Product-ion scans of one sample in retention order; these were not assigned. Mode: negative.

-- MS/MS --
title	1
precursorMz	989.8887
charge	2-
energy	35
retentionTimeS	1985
Ion m/z  Abund
835.5394  91
844.4960  1000
967.9287  46

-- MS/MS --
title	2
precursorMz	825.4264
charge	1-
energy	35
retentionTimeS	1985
Ion m/z  Abund
710.6042  59
790.4335  988
807.4228  1000
808.4489  42
815.6501  76

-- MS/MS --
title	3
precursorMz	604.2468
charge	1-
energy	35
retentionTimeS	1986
Ion m/z  Abund
241.1639  29
339.1294  44
344.2172  23
568.2876  54
586.2635  1000

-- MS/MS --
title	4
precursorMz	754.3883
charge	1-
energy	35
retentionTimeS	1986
Ion m/z  Abund
639.5188  96
640.6508  33
719.4785  1000
720.4456  481
736.4326  893
737.4297  432
738.3691  21

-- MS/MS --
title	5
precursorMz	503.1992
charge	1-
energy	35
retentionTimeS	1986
Ion m/z  Abund
241.2121  28
339.2123  42
467.2608  101
485.2194  1000

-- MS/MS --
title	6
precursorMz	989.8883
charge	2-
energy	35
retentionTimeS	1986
Ion m/z  Abund
835.7133  78
844.6144  1000
968.1879  53
972.1770  21
1966.4880  21

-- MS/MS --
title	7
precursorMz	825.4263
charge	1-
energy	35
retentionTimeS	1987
Ion m/z  Abund
710.4915  85
790.4837  1000
807.4260  976
808.6072  34
815.6679  125

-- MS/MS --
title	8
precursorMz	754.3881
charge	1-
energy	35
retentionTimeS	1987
Ion m/z  Abund
639.5219  89
640.6039  37
719.4899  1000
720.4630  489
736.4492  915
737.4290  452
738.3905  20

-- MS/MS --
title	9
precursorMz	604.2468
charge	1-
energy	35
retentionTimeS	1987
Ion m/z  Abund
241.1926  29
339.1830  44
568.3564  43
586.2676  1000

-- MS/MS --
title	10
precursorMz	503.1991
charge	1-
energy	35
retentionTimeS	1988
Ion m/z  Abund
241.1416  27
339.2736  39
467.2830  110
485.2584  1000

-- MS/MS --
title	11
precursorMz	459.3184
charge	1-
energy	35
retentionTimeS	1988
Ion m/z  Abund
199.0286  98
229.1456  1000
230.2586  258
241.1415  703
242.2093  213
330.1644  605
331.2275  228
380.2625  119
441.2378  300
442.2890  209

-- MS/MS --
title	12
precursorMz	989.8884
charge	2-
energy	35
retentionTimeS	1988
Ion m/z  Abund
835.6985  82
844.6023  1000
968.1035  60

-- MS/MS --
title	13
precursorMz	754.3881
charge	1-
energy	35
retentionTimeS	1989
Ion m/z  Abund
639.5111  98
640.6045  31
719.4819  1000
720.4697  401
736.4822  964
737.4293  375
738.4267  21

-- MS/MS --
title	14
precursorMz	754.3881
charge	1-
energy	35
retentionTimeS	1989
Ion m/z  Abund
640.5386  59
641.4912  68
719.3638  27
720.4702  495
721.4615  1000
736.7872  43
737.5530  432
738.4557  730
739.5644  44

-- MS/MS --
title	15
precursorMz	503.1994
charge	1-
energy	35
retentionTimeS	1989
Ion m/z  Abund
241.1212  31
339.1524  36
467.2187  111
485.2347  1000

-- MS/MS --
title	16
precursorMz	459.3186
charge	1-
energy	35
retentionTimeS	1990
Ion m/z  Abund
198.0922  140
229.0683  377
230.0860  162
241.2426  716
242.2129  720
246.2890  172
330.0757  397
331.2365  1000
380.3108  240
442.1605  669

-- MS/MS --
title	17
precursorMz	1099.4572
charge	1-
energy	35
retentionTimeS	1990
Ion m/z  Abund
569.4250  41
613.4095  99
667.2925  31
711.3058  97
953.4581  27
1019.5212  34
1037.3857  222
1055.4561  310
1063.4907  91
1081.3994  1000

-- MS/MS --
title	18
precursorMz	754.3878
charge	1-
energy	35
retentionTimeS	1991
Ion m/z  Abund
640.6215  30
641.5576  63
719.6636  38
720.6577  243
721.4516  1000
736.4654  24
737.5214  170
738.4188  743
739.4036  44

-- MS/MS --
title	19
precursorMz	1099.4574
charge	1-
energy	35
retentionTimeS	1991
Ion m/z  Abund
569.3729  53
613.3546  93
667.3073  30
711.3982  81
1019.3870  42
1037.4102  242
1055.4150  357
1063.4714  95
1081.4429  1000
1082.4929  22

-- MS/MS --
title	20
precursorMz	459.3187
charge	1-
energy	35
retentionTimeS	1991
Ion m/z  Abund
229.2325  719
230.0932  261
241.2673  447
242.2727  813
330.3835  430
331.2332  1000
380.3178  362
416.3892  336
429.4977  271
442.3799  558

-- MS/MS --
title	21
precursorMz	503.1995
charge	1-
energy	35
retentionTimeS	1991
Ion m/z  Abund
241.2530  21
339.1839  40
467.2185  113
485.2725  1000

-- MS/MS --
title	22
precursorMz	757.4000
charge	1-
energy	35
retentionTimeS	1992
Ion m/z  Abund
641.5249  65
719.5484  22
721.3929  1000
722.4541  311
738.4213  882
739.4276  266

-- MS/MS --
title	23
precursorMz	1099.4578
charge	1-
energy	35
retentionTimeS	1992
Ion m/z  Abund
569.3706  49
613.3470  86
667.4026  31
711.3443  87
953.4595  28
1019.5449  41
1037.3896  248
1055.4462  339
1063.4711  93
1081.4012  1000

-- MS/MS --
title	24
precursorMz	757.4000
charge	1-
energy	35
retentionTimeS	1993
Ion m/z  Abund
640.6484  32
641.5047  63
642.5261  35
719.4836  26
720.7877  111
721.4541  1000
722.4462  683
738.4255  992
739.4329  623
740.5495  27

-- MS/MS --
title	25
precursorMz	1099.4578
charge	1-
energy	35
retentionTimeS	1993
Ion m/z  Abund
613.3707  108
711.3354  110
1037.5010  205
1038.3822  120
1055.4946  350
1056.5532  156
1063.4272  85
1064.4270  56
1081.4897  1000
1082.4548  501

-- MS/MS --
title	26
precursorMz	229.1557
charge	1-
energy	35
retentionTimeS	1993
Ion m/z  Abund
130.0182  312
130.9776  327
185.1117  123
186.1880  1000
212.1487  22

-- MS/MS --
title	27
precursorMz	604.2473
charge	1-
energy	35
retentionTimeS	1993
Ion m/z  Abund
241.2041  23
339.0887  38
344.2075  33
568.2374  43
586.2986  1000
587.2721  291

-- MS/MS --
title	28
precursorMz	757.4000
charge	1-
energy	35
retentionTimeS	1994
Ion m/z  Abund
641.3245  111
642.5355  67
719.6044  24
721.4000  988
722.4380  1000
737.8149  114
738.4818  830
739.4205  805
740.4296  33

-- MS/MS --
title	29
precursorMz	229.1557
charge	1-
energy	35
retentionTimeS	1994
Ion m/z  Abund
130.0178  290
130.9675  375
185.1554  135
186.1174  1000
212.1852  25

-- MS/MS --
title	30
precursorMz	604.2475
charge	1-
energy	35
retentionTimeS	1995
Ion m/z  Abund
241.1483  36
246.1713  27
339.1416  55
344.2383  34
568.1877  40
586.2936  1000
587.3721  304

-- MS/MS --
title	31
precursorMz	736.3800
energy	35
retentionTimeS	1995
Ion m/z  Abund
678.0109  44
687.0684  224
705.3834  24
706.4240  49
719.4273  1000

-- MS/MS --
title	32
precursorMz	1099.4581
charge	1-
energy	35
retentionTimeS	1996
Ion m/z  Abund
613.4099  104
711.3638  120
1037.4337  208
1038.4807  156
1055.5310  341
1056.6191  204
1063.4216  101
1064.4155  75
1081.4552  1000
1082.4287  713

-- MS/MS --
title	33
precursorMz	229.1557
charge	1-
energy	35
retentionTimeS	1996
Ion m/z  Abund
130.0326  347
131.0004  383
186.2144  1000
212.1699  23

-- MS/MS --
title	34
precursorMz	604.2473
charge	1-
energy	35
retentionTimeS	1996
Ion m/z  Abund
241.1769  30
339.1686  37
344.1632  26
568.3482  42
586.3668  1000
587.3367  217

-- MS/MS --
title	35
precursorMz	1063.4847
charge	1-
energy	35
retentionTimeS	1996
Ion m/z  Abund
667.5116  197
765.3301  72
834.4888  40
947.4696  62
948.5562  56
965.4779  1000
1045.3551  33
1046.4512  23

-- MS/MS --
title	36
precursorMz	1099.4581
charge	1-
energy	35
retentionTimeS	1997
Ion m/z  Abund
613.3760  49
614.3723  52
712.4276  65
1038.4707  164
1039.4882  61
1056.5155  289
1057.5446  90
1064.4362  73
1082.4241  1000
1083.4791  332

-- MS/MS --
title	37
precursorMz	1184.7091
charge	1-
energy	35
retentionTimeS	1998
Ion m/z  Abund
899.7026  31
1140.6837  1000
1166.6995  23

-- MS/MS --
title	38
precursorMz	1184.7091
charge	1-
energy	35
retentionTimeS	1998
Ion m/z  Abund
900.6025  26
1141.6801  1000
1142.6866  348
1167.6771  27

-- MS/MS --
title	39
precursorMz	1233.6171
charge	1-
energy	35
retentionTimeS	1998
Ion m/z  Abund
861.6305  166
941.4733  236
959.5936  151
976.5858  120
1185.6499  242
1191.6665  223
1197.5427  190
1203.6606  158
1215.6104  1000
1216.6801  138

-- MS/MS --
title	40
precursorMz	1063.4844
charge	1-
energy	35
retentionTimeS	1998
Ion m/z  Abund
667.4901  186
765.4456  54
834.5010  48
921.5609  26
947.4741  44
948.6071  23
965.5145  1000
1046.5245  23

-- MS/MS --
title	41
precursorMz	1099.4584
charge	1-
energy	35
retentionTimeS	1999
Ion m/z  Abund
613.3879  48
711.4442  56
712.3713  58
1038.3850  198
1039.4944  64
1056.5271  291
1057.5995  85
1064.4619  76
1082.4086  1000
1083.4415  327

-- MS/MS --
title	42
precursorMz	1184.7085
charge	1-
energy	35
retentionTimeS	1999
Ion m/z  Abund
899.6565  30
1140.7118  1000
1166.7184  25

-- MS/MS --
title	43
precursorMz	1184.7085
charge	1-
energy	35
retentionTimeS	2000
Ion m/z  Abund
899.6375  29
1140.6938  1000
1141.7175  561
1166.5886  25

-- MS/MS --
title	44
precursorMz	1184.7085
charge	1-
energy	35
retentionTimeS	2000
Ion m/z  Abund
1141.6875  1000
1142.8124  269

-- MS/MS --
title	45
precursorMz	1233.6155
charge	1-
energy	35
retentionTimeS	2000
Ion m/z  Abund
861.5647  154
941.5919  198
959.5448  135
976.5630  97
1185.6434  201
1191.5681  163
1197.5521  223
1203.6486  147
1215.5571  1000
1216.5969  157

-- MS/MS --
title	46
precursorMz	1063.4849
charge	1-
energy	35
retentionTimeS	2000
Ion m/z  Abund
667.4373  186
765.3356  65
834.3788  40
921.5719  30
947.4518  42
948.5737  37
965.4987  1000
1046.3905  29

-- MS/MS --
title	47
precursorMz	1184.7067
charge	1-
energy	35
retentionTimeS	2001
Ion m/z  Abund
899.6115  31
1140.6700  1000

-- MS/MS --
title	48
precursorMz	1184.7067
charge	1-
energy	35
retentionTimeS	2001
Ion m/z  Abund
899.6238  32
943.5282  26
1140.6924  1000
1141.7290  618
1166.6653  25

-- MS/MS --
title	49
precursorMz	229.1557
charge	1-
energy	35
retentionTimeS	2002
Ion m/z  Abund
115.0318  25
130.0345  619
185.1319  1000
211.2240  26

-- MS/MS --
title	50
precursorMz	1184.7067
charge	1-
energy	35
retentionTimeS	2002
Ion m/z  Abund
1141.6603  1000
1142.6965  308
1167.6616  23

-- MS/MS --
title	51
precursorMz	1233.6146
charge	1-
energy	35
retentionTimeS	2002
Ion m/z  Abund
861.6223  142
941.4874  213
959.5601  172
976.6147  148
1185.6761  220
1191.5747  255
1197.6232  188
1203.5781  180
1215.6102  1000
1216.6724  192

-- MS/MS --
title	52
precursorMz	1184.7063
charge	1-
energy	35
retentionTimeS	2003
Ion m/z  Abund
899.6395  34
943.5474  24
1140.7153  1000
1141.7078  537
1166.7031  20

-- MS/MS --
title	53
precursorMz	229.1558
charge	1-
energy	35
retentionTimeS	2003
Ion m/z  Abund
115.0318  23
130.0060  636
185.0999  1000
211.1802  27

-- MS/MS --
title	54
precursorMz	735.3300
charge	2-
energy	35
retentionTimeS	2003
Ion m/z  Abund
568.5193  22
677.5931  155
686.4648  1000
717.5098  20
804.5731  51
1355.6489  21
1373.7059  87
1391.6305  39

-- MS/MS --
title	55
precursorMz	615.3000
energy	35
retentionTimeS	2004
Ion m/z  Abund
240.1999  133
241.1922  54
337.1559  87
355.2363  236
483.3621  32
500.3398  122
579.3073  103
580.4128  76
597.3710  1000
598.3528  247

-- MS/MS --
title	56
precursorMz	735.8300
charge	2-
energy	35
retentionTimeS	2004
Ion m/z  Abund
677.7642  143
678.5600  23
686.6429  1000
687.6002  24
719.4666  39
726.6158  25
804.4945  46
1373.6432  59
1374.7380  45
1391.7640  27

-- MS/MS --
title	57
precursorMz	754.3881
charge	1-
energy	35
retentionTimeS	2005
Ion m/z  Abund
639.5472  79
719.5015  1000
736.4364  752
737.5164  35

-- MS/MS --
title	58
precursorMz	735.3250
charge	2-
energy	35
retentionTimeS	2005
Ion m/z  Abund
568.4149  27
677.4684  86
678.1935  45
686.5250  1000
717.4027  20
804.4222  58
1373.6357  87
1374.7488  24
1391.6591  40

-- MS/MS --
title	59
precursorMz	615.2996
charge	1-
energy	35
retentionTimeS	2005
Ion m/z  Abund
240.1303  171
241.1680  66
337.1057  96
355.2390  268
483.4014  37
500.3737  119
579.3111  132
580.3813  64
597.3759  1000
598.3583  318

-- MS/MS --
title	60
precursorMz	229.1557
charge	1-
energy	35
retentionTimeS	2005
Ion m/z  Abund
114.9787  29
130.1021  567
185.1382  1000

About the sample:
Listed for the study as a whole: food metagenome, blank sample
Acquired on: LTQ-FT (Thermo Fisher Scientific)
Sample: organism: food metagenome; food: Cheeses (processed)
Title: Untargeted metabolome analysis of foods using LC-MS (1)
